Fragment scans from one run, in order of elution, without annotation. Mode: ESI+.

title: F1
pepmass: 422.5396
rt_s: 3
peak_mz & relative abundance \\
149.0120 & 1.00 \\
131.0018 & 0.91 \\
297.4879 & 0.64 \\
167.0230 & 0.52 \\
327.4988 & 0.44 \\

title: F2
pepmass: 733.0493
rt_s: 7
peak_mz & relative abundance \\
622.0285 & 1.00 \\
644.0125 & 0.50 \\
377.0157 & 0.45 \\
131.0020 & 0.29 \\
149.0148 & 0.29 \\
115.0369 & 0.13 \\
602.0237 & 0.13 \\
167.0241 & 0.13 \\
623.0266 & 0.09 \\

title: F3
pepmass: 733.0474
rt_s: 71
peak_mz & relative abundance \\
644.0142 & 1.00 \\
622.0275 & 0.86 \\
377.0160 & 0.49 \\
131.0027 & 0.42 \\
167.0246 & 0.25 \\
149.0107 & 0.24 \\
386.0219 & 0.18 \\
602.0229 & 0.16 \\
153.0139 & 0.15 \\
115.0382 & 0.13 \\
623.0440 & 0.13 \\
139.0376 & 0.12 \\

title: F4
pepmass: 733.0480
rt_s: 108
peak_mz & relative abundance \\
622.0297 & 1.00 \\
644.0126 & 0.61 \\
131.0021 & 0.38 \\
377.0179 & 0.37 \\
149.0128 & 0.19 \\
602.0256 & 0.17 \\
167.0210 & 0.11 \\
623.0148 & 0.10 \\
645.0189 & 0.09 \\
386.0204 & 0.08 \\

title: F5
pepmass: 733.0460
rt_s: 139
peak_mz & relative abundance \\
622.0294 & 1.00 \\
644.0092 & 0.57 \\
149.0130 & 0.33 \\
377.0204 & 0.27 \\
131.0030 & 0.25 \\
167.0234 & 0.20 \\
386.0225 & 0.16 \\
623.0255 & 0.09 \\
115.0359 & 0.08 \\
645.0103 & 0.07 \\

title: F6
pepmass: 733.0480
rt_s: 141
peak_mz & relative abundance \\
622.0311 & 1.00 \\
644.0134 & 0.68 \\
377.0157 & 0.46 \\
149.0140 & 0.37 \\
131.0027 & 0.26 \\
623.0324 & 0.17 \\
167.0225 & 0.14 \\
602.0081 & 0.11 \\
115.0373 & 0.11 \\
640.9932 & 0.09 \\
645.0137 & 0.09 \\

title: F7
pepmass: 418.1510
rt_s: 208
peak_mz & relative abundance \\
188.0712 & 1.00 \\
205.0988 & 0.23 \\
146.0596 & 0.19 \\
189.0728 & 0.16 \\
159.0926 & 0.16 \\
274.1214 & 0.11 \\
285.0873 & 0.11 \\
187.1082 & 0.11 \\
320.1291 & 0.11 \\
130.0656 & 0.10 \\
72.0824 & 0.10 \\
144.0807 & 0.09 \\
177.0550 & 0.08 \\
143.0444 & 0.07 \\
169.0970 & 0.07 \\
243.0732 & 0.06 \\
205.0493 & 0.06 \\
302.1198 & 0.05 \\

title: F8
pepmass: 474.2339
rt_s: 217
peak_mz & relative abundance \\
139.0394 & 1.00 \\
167.0324 & 0.27 \\
260.1123 & 0.22 \\
140.0419 & 0.10 \\
151.0386 & 0.08 \\
163.0402 & 0.05 \\
474.2393 & 0.05 \\
216.1225 & 0.04 \\
203.0572 & 0.04 \\
123.1178 & 0.04 \\

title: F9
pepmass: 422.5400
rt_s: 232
peak_mz & relative abundance \\
149.0128 & 1.00 \\
131.0014 & 0.61 \\
167.0195 & 0.31 \\
116.9849 & 0.17 \\

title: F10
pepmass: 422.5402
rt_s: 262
peak_mz & relative abundance \\
131.0028 & 1.00 \\
149.0128 & 0.94 \\
167.0208 & 0.32 \\
136.1205 & 0.17 \\
151.0067 & 0.17 \\

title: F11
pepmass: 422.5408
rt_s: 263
peak_mz & relative abundance \\
149.0126 & 1.00 \\
131.0015 & 0.93 \\
167.0229 & 0.37 \\
413.9775 & 0.23 \\
245.9445 & 0.20 \\
98.9744 & 0.19 \\
136.1177 & 0.18 \\

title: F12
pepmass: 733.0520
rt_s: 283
peak_mz & relative abundance \\
622.0336 & 1.00 \\
644.0134 & 0.76 \\
377.0181 & 0.63 \\
131.0006 & 0.35 \\
149.0119 & 0.24 \\
623.0260 & 0.16 \\
167.0234 & 0.16 \\

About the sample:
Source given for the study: food fermentation metagenome
Mass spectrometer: maXis
Preparation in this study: Standard ethanol extraction; C18 reversed-phase UHPLC; Bruker maXis Impact QTOF, positive mode data-dependent MS/MS.
Beverage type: kombucha
Method: C18 UHPLC, positive mode, maXis Impact
Material: HM blueberry kombucha; just opened- long 2ndary ferment
Extract: ethanol
Study: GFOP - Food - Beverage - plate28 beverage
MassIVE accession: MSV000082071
